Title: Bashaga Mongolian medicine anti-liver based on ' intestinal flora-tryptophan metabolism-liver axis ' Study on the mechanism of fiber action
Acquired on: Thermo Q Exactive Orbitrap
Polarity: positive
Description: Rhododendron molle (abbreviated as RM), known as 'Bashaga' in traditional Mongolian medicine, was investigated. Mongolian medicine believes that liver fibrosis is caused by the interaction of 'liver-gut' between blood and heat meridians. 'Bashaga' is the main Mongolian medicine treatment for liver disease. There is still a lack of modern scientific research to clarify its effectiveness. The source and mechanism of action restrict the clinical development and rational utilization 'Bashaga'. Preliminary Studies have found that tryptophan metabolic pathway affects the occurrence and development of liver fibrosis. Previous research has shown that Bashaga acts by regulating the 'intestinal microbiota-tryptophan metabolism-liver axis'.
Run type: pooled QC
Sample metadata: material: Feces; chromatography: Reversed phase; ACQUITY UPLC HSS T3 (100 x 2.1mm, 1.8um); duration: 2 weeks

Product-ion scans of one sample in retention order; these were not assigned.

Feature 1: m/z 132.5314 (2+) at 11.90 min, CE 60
59.9311/7,
88.0050/15,
88.5065/7,
89.0027/96,
97.0103/15,
97.5123/8,
98.0079/100,
100.5106/37,
107.0131/9,
109.5158/13,
115.9645/16,
117.9600/78,
118.9679/26,
135.9704/22

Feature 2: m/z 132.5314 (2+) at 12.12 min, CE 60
59.9312/7,
88.0049/13,
89.0026/84,
97.0102/14,
97.5121/7,
98.0079/100,
98.5085/7,
100.5105/33,
107.0130/13,
109.5157/14,
115.9645/12,
117.9599/71,
118.9678/20,
135.9702/20

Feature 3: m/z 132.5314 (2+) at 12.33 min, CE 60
59.9312/8,
88.0049/13,
88.5074/7,
89.0027/85,
97.0102/13,
97.5122/9,
98.0079/100,
100.5105/33,
107.0130/9,
109.5158/16,
115.9645/14,
117.9599/69,
118.9679/22,
135.9704/24

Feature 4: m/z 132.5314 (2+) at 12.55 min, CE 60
59.9312/6,
88.0049/10,
89.0026/79,
97.0101/15,
97.5121/8,
98.0078/100,
99.0063/7,
100.5105/36,
107.0130/10,
109.5157/12,
115.9644/12,
117.9599/64,
118.9678/21,
135.9702/20

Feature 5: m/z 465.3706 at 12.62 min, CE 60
121.0446/6,
129.0664/8,
269.8103/7,
313.2490/25,
465.3690/100

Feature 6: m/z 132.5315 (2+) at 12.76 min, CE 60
59.9312/9,
88.0049/14,
88.5073/10,
89.0027/100,
97.0101/15,
98.0079/99,
98.5086/9,
100.5105/45,
107.0130/11,
109.5158/13,
115.9645/16,
117.9599/77,
118.9679/25,
135.9703/23

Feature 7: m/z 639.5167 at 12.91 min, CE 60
60.9084/11,
300.0552/14,
357.3494/14,
543.6250/15,
639.5174/100

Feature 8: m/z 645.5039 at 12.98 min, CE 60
57.0707/12,
73.0291/8,
87.0446/9,
89.0602/14,
115.0159/10,
265.3186/10,
339.1660/11,
349.2374/10,
520.8131/16,
645.5032/100
